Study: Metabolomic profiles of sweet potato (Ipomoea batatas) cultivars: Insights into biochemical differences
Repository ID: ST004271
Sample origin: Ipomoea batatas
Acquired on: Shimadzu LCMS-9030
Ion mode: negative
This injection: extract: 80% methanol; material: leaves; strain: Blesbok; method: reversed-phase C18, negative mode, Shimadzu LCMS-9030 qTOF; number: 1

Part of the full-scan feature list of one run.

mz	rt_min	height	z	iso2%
458.3367	9.22	2.0e3	-	-
536.3889	9.24	2.1e3	-	-
659.4668	9.24	9.6e2	-	-
339.2001	9.31	9.3e2	-	-
609.3938	9.32	3.7e3	-	-
610.3976	9.34	1.5e3	-	-
611.3924	9.34	1.5e3	-	-
961.6119	9.41	1.1e3	-	-
423.3097	9.42	1.2e3	-	-
458.3755	9.45	1.6e3	-	-
714.5169	9.45	1.0e3	-	-
746.4999	9.50	1.4e3	-	-
842.4751	9.52	1.2e3	-	-
710.5223	9.52	1.2e3	-	-
756.5289	9.53	2.2e3	1	-
414.3098	9.55	1.2e3	-	-
608.4262	9.55	2.3e3	1	-
979.5667	9.56	9.8e2	-	-
597.3942	9.56	1.8e3	-	-
549.4020	9.60	1.8e3	-	-
661.2772	9.68	3.8e3	-	-
451.2838	9.71	3.1e3	1	-
457.3726	9.73	3.8e3	-	-
899.4926	9.79	9.8e2	1	-
662.2807	9.84	1.3e3	-	-
633.4389	9.87	1.4e3	-	-
684.4706	9.89	3.7e3	-	-
834.5220	9.94	1.6e3	-	-
833.5174	9.97	3.7e3	-	-
786.6119	9.97	2.5e3	1	-
832.6174	9.98	3.5e3	-	-
439.3224	9.98	1.5e3	-	-
824.5886	9.98	1.3e3	-	-
833.6215	9.99	1.8e3	1	-
797.5441	9.99	1.1e3	-	-
452.2868	10.00	9.5e2	-	-
822.5883	10.01	2.5e3	-	-
614.4111	10.01	1.2e3	-	-
918.5634	10.02	2.4e3	1	30
478.3027	10.02	1.5e3	-	-
823.5916	10.04	1.5e3	-	-
973.5534	10.14	3.6e3	-	-
703.3568	10.14	9.5e2	-	-
984.5906	10.14	2.3e3	-	-
974.5545	10.15	1.8e3	-	-
937.5824	10.17	1.1e3	-	-
712.5014	10.18	9.8e2	-	-
621.3076	10.20	1.1e3	-	-
311.1687	10.22	9.9e2	-	-
112.9852	10.26	1.2e3	-	-
446.3774	10.27	1.4e3	-	-
311.2019	10.27	1.5e3	-	-
759.7001	10.33	1.4e3	-	-
775.5348	10.33	2.5e3	-	-
808.5364	10.33	2.4e3	-	-
812.4638	10.33	2.1e3	1	-
811.5185	10.34	1.3e3	-	-
761.5534	10.34	1.7e3	-	-
842.4965	10.34	1.4e3	-	-
809.5381	10.34	1.3e3	-	-
714.5439	10.35	3.3e3	-	-
830.4742	10.35	2.1e3	-	-
759.7160	10.35	1.5e3	-	-
776.5373	10.35	1.3e3	-	-
759.7338	10.35	1.3e3	-	-
759.6938	10.37	1.6e3	-	-
816.5029	10.37	1.1e3	-	-
827.5350	10.37	2.2e3	-	-
712.6812	10.38	9.2e2	-	-
441.3381	10.39	9.2e2	-	-
686.4856	10.40	1.8e3	-	-
758.7279	10.42	1.8e3	-	-
759.6968	10.43	1.8e3	-	-
810.5159	10.44	2.8e3	-	-
434.3492	10.45	1.2e3	-	-
758.6898	10.45	1.1e3	-	-
712.7054	10.46	9.8e2	-	-
759.6739	10.46	9.2e2	-	-
758.7120	10.47	2.8e3	-	-
748.6644	10.47	1.1e3	-	-
712.6836	10.47	1.2e3	-	-
820.5310	10.58	1.1e3	-	-
819.5279	10.60	2.2e3	-	-
311.1688	10.64	9.3e2	-	-
713.5137	10.68	2.1e3	-	-
789.5170	10.76	1.2e3	-	-
987.6281	10.80	1.1e3	-	-
712.5011	10.81	1.3e3	-	-
662.4864	10.81	1.3e3	-	-
441.3381	10.82	1.4e3	1	-
669.4515	10.85	1.3e3	-	-
774.5316	10.92	9.4e2	-	-
784.5600	10.93	1.6e3	-	-
383.3535	10.95	2.8e3	1	-
687.4954	10.95	1.4e3	-	-
661.4824	10.96	2.8e3	-	-
711.4975	10.99	2.9e3	-	-
659.4672	11.01	1.3e3	-	-
819.5288	11.01	1.2e3	-	-
760.5594	11.03	2.0e3	-	-
714.5539	11.03	1.1e3	-	-
983.5969	11.04	2.1e3	-	-
742.5490	11.05	1.6e3	1	-
761.5642	11.05	1.2e3	-	-
750.5304	11.06	1.1e3	1	-
984.6010	11.06	1.2e3	-	-
441.3381	11.11	2.8e3	1	-
134.8943	11.25	1.4e3	-	-
174.9559	11.40	2.5e3	-	-
242.9435	11.42	9.2e2	-	-
172.8305	11.42	1.1e3	-	-
170.8330	11.48	1.7e3	-	-
168.8360	11.48	1.0e3	-	-
160.8417	11.55	1.6e3	-	-
162.8388	11.58	1.5e3	-	-
472.8341	11.62	1.1e3	-	-
258.9158	11.63	1.5e3	-	-
221.9468	11.66	1.4e3	-	-
404.8468	11.66	9.5e2	-	-
320.8864	11.67	1.5e3	-	-
466.8176	11.67	9.2e2	-	-
322.8798	11.67	2.4e3	-	-
134.8650	11.69	1.3e3	-	-
300.8323	11.71	1.1e3	-	-
229.8739	11.71	9.4e2	-	-
470.8267	11.72	1.4e3	-	-
132.8674	11.72	1.3e3	-	-
316.8016	11.72	9.6e2	-	-
456.7560	11.73	1.2e3	-	-
476.7763	11.73	1.3e3	-	-
312.8521	11.74	1.5e3	-	-
338.8686	11.74	1.8e3	-	-
136.9094	11.75	1.2e3	-	-
334.8637	11.75	9.5e2	-	-
326.8304	11.75	2.5e3	-	-
408.7901	11.75	1.1e3	-	-
502.7622	11.77	9.4e2	-	-
410.8040	11.77	2.3e3	-	-
180.8994	11.77	2.2e3	-	-
484.8033	11.77	1.3e3	-	-
335.8624	11.77	1.1e3	-	-
414.7549	11.78	1.4e3	-	-
102.9483	11.78	1.2e3	-	-
298.8350	11.78	2.7e3	-	-
337.8614	11.79	9.4e2	-	-
424.8188	11.80	1.1e3	-	-
342.8208	11.80	1.8e3	-	-
498.7842	11.81	1.4e3	-	-
492.7716	11.81	1.2e3	-	-
386.8419	11.81	2.9e3	-	-
170.8706	11.81	1.0e3	-	-
338.8734	11.81	1.7e3	-	-
554.7201	11.82	2.1e3	-	-
262.8584	11.82	2.4e3	-	-
310.8634	11.83	1.3e3	-	-
252.8296	11.84	1.2e3	-	-
178.9776	11.84	9.2e2	-	-
340.8358	11.84	2.6e3	-	-
306.8681	11.84	1.2e3	-	-
424.7843	11.85	2.8e3	1	-
396.7886	11.85	1.5e3	-	-
328.8295	11.87	1.4e3	-	-
395.7824	11.87	1.1e3	-	-
338.8617	11.88	1.5e3	-	-
376.8512	11.88	1.1e3	-	-
307.8568	11.88	2.3e3	-	-
264.8745	11.90	1.6e3	-	-
196.8872	11.93	2.0e3	-	-
342.8195	11.93	1.2e3	-	-
338.8633	11.95	1.1e3	-	-
375.8442	11.98	9.6e2	-	-
196.8889	12.01	1.7e3	-	-
196.8860	12.11	9.4e2	-	-
196.8889	12.16	1.2e3	-	-
326.9036	12.17	9.8e2	-	-
145.9304	12.29	1.2e3	-	-
307.8562	12.62	9.7e2	-	-
